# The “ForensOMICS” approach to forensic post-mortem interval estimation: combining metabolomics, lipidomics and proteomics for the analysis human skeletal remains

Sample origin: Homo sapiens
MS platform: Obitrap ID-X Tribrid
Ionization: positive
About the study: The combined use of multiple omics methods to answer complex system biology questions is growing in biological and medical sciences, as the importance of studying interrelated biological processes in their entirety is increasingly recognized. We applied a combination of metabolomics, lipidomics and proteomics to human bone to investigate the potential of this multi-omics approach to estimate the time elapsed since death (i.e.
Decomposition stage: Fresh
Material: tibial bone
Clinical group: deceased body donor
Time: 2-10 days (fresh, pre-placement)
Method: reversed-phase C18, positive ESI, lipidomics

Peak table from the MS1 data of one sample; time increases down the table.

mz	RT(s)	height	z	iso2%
787.6710	869	7.2e5	-	-
864.7654	869	6.7e5	-	-
920.6900	869	6.2e5	-	-
949.7245	869	6.1e5	-	-
844.7413	869	6.0e5	-	-
962.8375	869	5.9e5	-	-
815.0802	869	5.4e5	-	-
905.6987	869	5.2e5	-	-
644.4965	870	2.4e6	-	-
571.4626	870	2.2e6	1	-
688.5228	870	1.8e6	-	-
615.4888	870	1.7e6	1	-
659.5157	870	1.4e6	-	-
513.4208	870	1.3e6	-	-
792.6729	870	1.2e6	1	-
834.6173	870	1.1e6	1	-
601.4731	870	1.0e6	-	-
950.8029	870	1.0e6	-	-
922.7715	870	9.9e5	1	-
914.7815	870	9.1e5	-	-
672.5281	870	8.4e5	-	-
920.7544	870	6.1e5	-	-
820.6011	870	5.9e5	-	-
728.5911	870	5.9e5	1	-
832.6377	870	5.8e5	1	-
861.6720	870	5.5e5	-	-
585.4785	870	5.1e5	-	-
958.8081	870	5.1e5	-	-
746.5650	871	2.4e6	-	-
836.0899	871	2.0e6	-	-
790.5909	871	1.9e6	-	-
904.6954	871	1.2e6	-	-
776.5753	871	1.2e6	1	-
1080.8009	871	1.2e6	-	-
992.7478	871	1.1e6	-	-
816.6425	871	9.3e5	1	-
1168.8532	871	8.9e5	-	-
843.5859	871	8.1e5	-	-
563.7390	871	7.2e5	-	-
709.5171	871	7.2e5	-	-
865.5988	871	7.1e5	2	-
760.5806	871	6.6e5	-	-
716.5178	871	6.5e5	-	-
534.3894	871	5.8e5	-	-
638.9747	871	5.3e5	-	-
476.3084	871	5.2e5	-	-
732.5491	871	1.6e6	-	-
1036.7745	871	1.1e6	1	25
1124.8270	871	9.3e5	1	-
800.5639	871	6.8e5	-	-
788.6116	871	5.6e5	-	-
539.0513	871	5.0e5	-	-
872.7717	876	1.4e6	-	-
907.7793	876	1.2e6	-	-
932.7918	876	1.1e6	1	-
814.6903	876	9.9e5	-	-
904.7608	876	8.4e5	-	-
890.7817	876	7.3e5	-	-
766.6572	876	7.0e5	-	-
792.6728	876	6.0e5	-	-
815.7021	878	2.4e6	1	-
813.6869	878	2.1e6	-	-
932.7934	878	1.6e6	1	-
906.7769	878	1.5e6	1	-
787.6715	878	1.2e6	-	-
934.8072	878	1.1e6	-	-
890.7823	878	8.7e5	-	-
881.7602	878	6.3e5	-	-
848.7720	882	3.3e6	1	28
900.8036	882	2.8e6	1	-
872.7726	882	2.3e6	1	-
906.7764	882	2.1e6	1	-
932.7930	882	1.9e6	1	-
846.7566	882	1.7e6	1	-
888.7668	882	1.5e6	1	-
934.8064	882	1.4e6	1	-
904.7621	882	1.3e6	1	-
890.7825	882	1.2e6	1	-
930.7777	882	1.1e6	1	-
898.7878	882	1.0e6	-	-
916.7977	882	1.0e6	1	-
820.7411	882	1.0e6	1	-
914.7826	882	1.0e6	1	-
815.7020	882	8.6e5	-	-
1052.7708	882	8.5e5	-	-
918.8127	882	8.5e5	-	-
881.7609	882	8.3e5	-	-
782.6524	882	7.3e5	-	-
813.6867	882	7.2e5	-	-
948.7870	882	6.5e5	-	-
879.7455	882	6.4e5	1	-
822.7560	882	6.2e5	-	-
960.8257	882	6.2e5	-	-
792.6738	882	6.1e5	1	-
932.8655	882	6.1e5	-	-
892.7963	882	5.9e5	-	-
862.7514	882	5.6e5	-	-
766.6574	882	5.5e5	1	-
583.4123	882	5.5e5	-	-
878.7451	882	5.4e5	-	-
930.8494	882	5.4e5	-	-
962.9140	885	7.5e5	1	35
988.9295	885	1.4e6	1	36
432.2822	897	6.7e5	-	-
888.7662	897	6.6e5	-	-
935.8109	897	5.6e5	-	-
880.7574	897	5.5e5	-	-
905.7633	899	5.4e5	-	-
